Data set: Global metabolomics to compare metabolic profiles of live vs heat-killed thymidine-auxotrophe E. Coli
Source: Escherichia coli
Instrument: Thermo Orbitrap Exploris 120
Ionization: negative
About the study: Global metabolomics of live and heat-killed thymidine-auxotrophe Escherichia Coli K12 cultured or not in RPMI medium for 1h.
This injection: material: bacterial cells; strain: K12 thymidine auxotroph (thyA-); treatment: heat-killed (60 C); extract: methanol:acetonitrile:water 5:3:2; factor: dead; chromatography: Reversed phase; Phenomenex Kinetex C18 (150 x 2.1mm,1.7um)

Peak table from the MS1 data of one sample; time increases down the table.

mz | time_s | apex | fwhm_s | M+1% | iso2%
508.985 | 37 | 5.1e5 | 1 | - | -
605.004 | 37 | 5.0e5 | 1 | - | -
348.966 | 37 | 4.6e5 | 1 | - | -
619.020 | 37 | 3.9e5 | 1 | - | -
362.982 | 37 | 3.1e5 | 1 | - | -
334.951 | 37 | 2.8e5 | 2 | - | -
412.967 | 37 | 2.8e5 | 2 | - | -
179.056 | 37 | 2.7e5 | 2 | - | -
266.963 | 37 | 2.6e5 | 2 | - | -
280.979 | 37 | 2.6e5 | 1 | - | -
248.997 | 37 | 2.5e5 | 5 | - | -
430.969 | 37 | 2.5e5 | 1 | - | -
672.992 | 37 | 2.4e5 | 1 | - | -
416.953 | 37 | 2.4e5 | 1 | - | -
560.978 | 37 | 2.4e5 | 1 | - | -
494.970 | 37 | 2.4e5 | 2 | - | -
512.972 | 37 | 2.3e5 | 1 | - | -
614.950 | 37 | 2.0e5 | 1 | - | -
410.987 | 37 | 2.0e5 | 1 | - | -
642.981 | 37 | 1.8e5 | 1 | - | -
444.985 | 37 | 1.8e5 | 1 | - | -
268.942 | 37 | 1.7e5 | 3 | - | -
101.024 | 37 | 1.7e5 | 31 | - | -
282.958 | 37 | 1.5e5 | 2 | - | -
498.957 | 37 | 1.5e5 | 1 | - | -
696.953 | 37 | 1.5e5 | 1 | - | -
492.990 | 37 | 1.5e5 | 1 | - | -
580.960 | 37 | 1.4e5 | 1 | - | -
574.994 | 37 | 1.4e5 | 1 | - | -
350.963 | 37 | 1.4e5 | 1 | - | -
509.022 | 37 | 1.3e5 | 1 | - | -
364.961 | 37 | 1.2e5 | 1 | - | -
364.979 | 37 | 1.2e5 | 1 | - | -
350.945 | 37 | 1.2e5 | 2 | - | -
320.935 | 37 | 1.1e5 | 2 | - | -
402.938 | 37 | 1.1e5 | 2 | - | -
184.960 | 37 | 1.1e5 | 2 | - | -
260.976 | 37 | 1.1e5 | 3 | - | -
484.941 | 37 | 1.1e5 | 1 | - | -
566.944 | 37 | 1.0e5 | 2 | - | -
71.014 | 37 | 9.6e4 | 1 | - | -
163.061 | 37 | 9.4e4 | 1 | - | -
394.987 | 37 | 9.4e4 | 1 | - | -
268.960 | 37 | 9.3e4 | 2 | - | -
418.933 | 37 | 8.9e4 | 2 | - | -
480.954 | 37 | 8.7e4 | 2 | - | -
604.921 | 37 | 8.6e4 | 1 | - | -
764.940 | 37 | 8.4e4 | 1 | - | -
432.966 | 37 | 8.1e4 | 1 | - | -
672.909 | 37 | 7.8e4 | 1 | - | -
648.947 | 37 | 7.8e4 | 1 | - | -
320.971 | 37 | 7.7e4 | 2 | - | -
166.062 | 37 | 7.6e4 | 1 | - | -
234.050 | 37 | 7.4e4 | 2 | - | -
618.936 | 37 | 7.2e4 | 1 | - | -
467.967 | 37 | 7.1e4 | 2 | - | -
754.995 | 37 | 7.0e4 | 1 | - | -
336.948 | 37 | 7.0e4 | 2 | - | -
662.963 | 37 | 6.9e4 | 1 | - | -
171.028 | 37 | 6.8e4 | 5 | - | -
282.976 | 37 | 6.5e4 | 2 | - | -
658.892 | 37 | 6.3e4 | 2 | - | -
124.002 | 37 | 6.2e4 | 2 | - | -
470.962 | 37 | 6.1e4 | 1 | - | -
562.994 | 37 | 6.1e4 | 1 | - | -
552.928 | 37 | 6.0e4 | 1 | - | -
402.974 | 37 | 5.9e4 | 1 | - | -
254.944 | 37 | 5.4e4 | 2 | - | -
248.065 | 37 | 5.4e4 | 1 | - | -
514.951 | 37 | 5.2e4 | 1 | - | -
388.922 | 37 | 5.1e4 | 2 | - | -
370.950 | 37 | 5.0e4 | 6 | - | -
470.925 | 37 | 4.8e4 | 2 | - | -
225.062 | 37 | 4.7e4 | 2 | - | -
318.974 | 37 | 4.4e4 | 7 | - | -
200.955 | 37 | 4.0e4 | 2 | - | -
143.035 | 37 | 3.9e4 | 2 | - | -
262.976 | 38 | 6.6e5 | 2 | - | -
523.001 | 38 | 6.2e5 | 1 | 23 | -
331.000 | 38 | 5.8e5 | 2 | 8 | 9
345.016 | 38 | 4.1e5 | 2 | - | -
551.033 | 38 | 4.1e5 | 1 | - | -
166.994 | 38 | 4.0e5 | 4 | - | -
413.003 | 38 | 3.5e5 | 2 | - | -
316.984 | 38 | 3.4e5 | 5 | - | -
263.013 | 38 | 3.2e5 | 2 | - | -
590.988 | 38 | 3.0e5 | 1 | - | -
330.964 | 38 | 2.9e5 | 2 | - | -
546.962 | 38 | 2.7e5 | 2 | - | -
398.988 | 38 | 2.6e5 | 2 | - | -
427.019 | 38 | 2.5e5 | 1 | - | -
478.975 | 38 | 2.5e5 | 2 | - | -
495.006 | 38 | 2.4e5 | 1 | - | -
687.007 | 38 | 2.4e5 | 1 | - | -
252.947 | 38 | 2.4e5 | 1 | - | -
396.972 | 38 | 2.3e5 | 2 | - | -
156.991 | 38 | 2.2e5 | 4 | - | -
532.947 | 38 | 2.1e5 | 2 | - | -
464.959 | 38 | 1.9e5 | 2 | - | -
480.991 | 38 | 1.8e5 | 1 | - | -
701.023 | 38 | 1.7e5 | 1 | - | -
382.956 | 38 | 1.7e5 | 6 | - | -
628.966 | 38 | 1.6e5 | 1 | - | -
306.982 | 38 | 1.6e5 | 2 | - | -
576.973 | 38 | 1.6e5 | 1 | - | -
470.988 | 38 | 1.5e5 | 1 | - | -
450.944 | 38 | 1.5e5 | 2 | - | -
633.036 | 38 | 1.4e5 | 1 | - | -
320.997 | 38 | 1.3e5 | 2 | - | -
682.937 | 38 | 1.3e5 | 1 | - | -
710.968 | 38 | 1.3e5 | 1 | - | -
403.000 | 38 | 1.2e5 | 2 | - | -
522.918 | 38 | 1.2e5 | 2 | - | -
317.977 | 38 | 1.2e5 | 7 | - | -
456.972 | 38 | 1.2e5 | 1 | - | -
600.934 | 38 | 1.1e5 | 2 | - | -
466.975 | 38 | 1.1e5 | 2 | - | -
658.976 | 38 | 1.1e5 | 1 | - | -
328.984 | 38 | 1.0e5 | 2 | - | -
213.086 | 38 | 9.9e4 | 2 | - | -
374.969 | 38 | 9.2e4 | 2 | - | -
398.951 | 38 | 9.2e4 | 2 | - | -
158.939 | 38 | 9.2e4 | 2 | - | -
552.991 | 38 | 8.9e4 | 1 | - | -
446.964 | 38 | 8.7e4 | 2 | - | -
336.930 | 38 | 8.5e4 | 2 | - | -
562.957 | 38 | 8.3e4 | 1 | - | -
668.921 | 38 | 7.7e4 | 2 | - | -
644.960 | 38 | 7.5e4 | 2 | - | -
173.082 | 38 | 6.9e4 | 1 | - | -
442.956 | 38 | 6.9e4 | 2 | - | -
538.975 | 38 | 6.6e4 | 1 | - | -
576.952 | 38 | 6.4e4 | 1 | - | -
418.950 | 38 | 6.3e4 | 2 | - | -
740.978 | 38 | 6.3e4 | 1 | - | -
453.952 | 38 | 5.7e4 | 3 | - | -
634.994 | 38 | 5.3e4 | 1 | - | -
341.109 | 38 | 5.0e4 | 2 | - | -
572.939 | 38 | 4.9e4 | 4 | - | -
606.963 | 38 | 4.6e4 | 2 | - | -
399.980 | 38 | 4.5e4 | 3 | - | -
504.952 | 38 | 4.5e4 | 2 | - | -
127.997 | 38 | 4.4e4 | 2 | - | -
318.980 | 38 | 4.2e4 | 2 | - | -
404.934 | 38 | 4.2e4 | 2 | - | -
518.968 | 38 | 4.1e4 | 2 | - | -
634.931 | 38 | 4.1e4 | 1 | - | -
654.942 | 38 | 4.0e4 | 1 | - | -
171.030 | 38 | 3.8e4 | 8 | - | -
294.937 | 38 | 3.6e4 | 3 | - | -
165.077 | 38 | 2.3e5 | 2 | - | -
68.014 | 38 | 1.7e5 | 25 | - | -
388.985 | 38 | 1.7e5 | 2 | - | -
248.960 | 38 | 1.7e5 | 4 | - | -
314.969 | 38 | 1.2e5 | 7 | - | -
114.056 | 38 | 9.9e4 | 1 | - | -
432.948 | 38 | 7.4e4 | 2 | - | -
246.960 | 38 | 7.3e4 | 3 | - | -
105.017 | 38 | 7.2e4 | 1 | - | -
199.070 | 38 | 6.3e4 | 5 | - | -
299.006 | 38 | 5.9e4 | 4 | - | -
586.955 | 38 | 5.8e4 | 1 | - | -
576.890 | 38 | 5.5e4 | 2 | - | -
586.919 | 38 | 4.9e4 | 5 | - | -
548.920 | 38 | 4.5e4 | 1 | - | -
106.041 | 38 | 4.4e4 | 2 | - | -
149.034 | 38 | 4.1e4 | 43 | - | -
99.006 | 38 | 6.1e5 | 1 | - | -
120.032 | 38 | 3.9e5 | 20 | - | -
93.021 | 38 | 1.7e5 | 17 | - | -
142.975 | 38 | 1.3e5 | 4 | - | -
303.961 | 38 | 1.2e5 | 8 | - | -
254.926 | 38 | 1.1e5 | 6 | - | -
316.979 | 38 | 8.7e4 | 7 | - | -
316.948 | 38 | 7.2e4 | 3 | - | -
480.933 | 38 | 5.9e4 | 2 | - | -
360.953 | 38 | 5.0e4 | 2 | - | -
414.961 | 38 | 3.6e4 | 3 | - | -
121.016 | 38 | 1.4e5 | 18 | - | -
385.964 | 38 | 7.6e4 | 5 | - | -
284.991 | 38 | 5.9e4 | 8 | - | -
99.926 | 38 | 3.7e4 | 1 | - | -
322.914 | 38 | 3.7e4 | 6 | - | -
336.043 | 39 | 1.4e5 | 1 | - | -
131.083 | 39 | 7.7e4 | 6 | - | -
129.976 | 39 | 7.2e4 | 4 | - | -
128.960 | 39 | 5.1e4 | 2 | - | -
548.941 | 39 | 3.5e4 | 2 | - | -
434.010 | 39 | 1.7e5 | 1 | - | -
209.067 | 39 | 8.3e4 | 1 | - | -
448.025 | 39 | 7.4e4 | 1 | - | -
187.098 | 39 | 4.3e5 | 1 | - | -
116.072 | 39 | 4.0e5 | 1 | - | -
396.033 | 39 | 3.3e5 | 1 | - | -
410.048 | 39 | 2.0e5 | 1 | - | -
184.059 | 39 | 1.9e5 | 1 | - | -
205.023 | 39 | 1.8e5 | 1 | - | -
85.029 | 39 | 8.9e4 | 2 | - | -
302.963 | 39 | 8.8e4 | 8 | - | -
68.996 | 39 | 4.4e4 | 2 | - | -
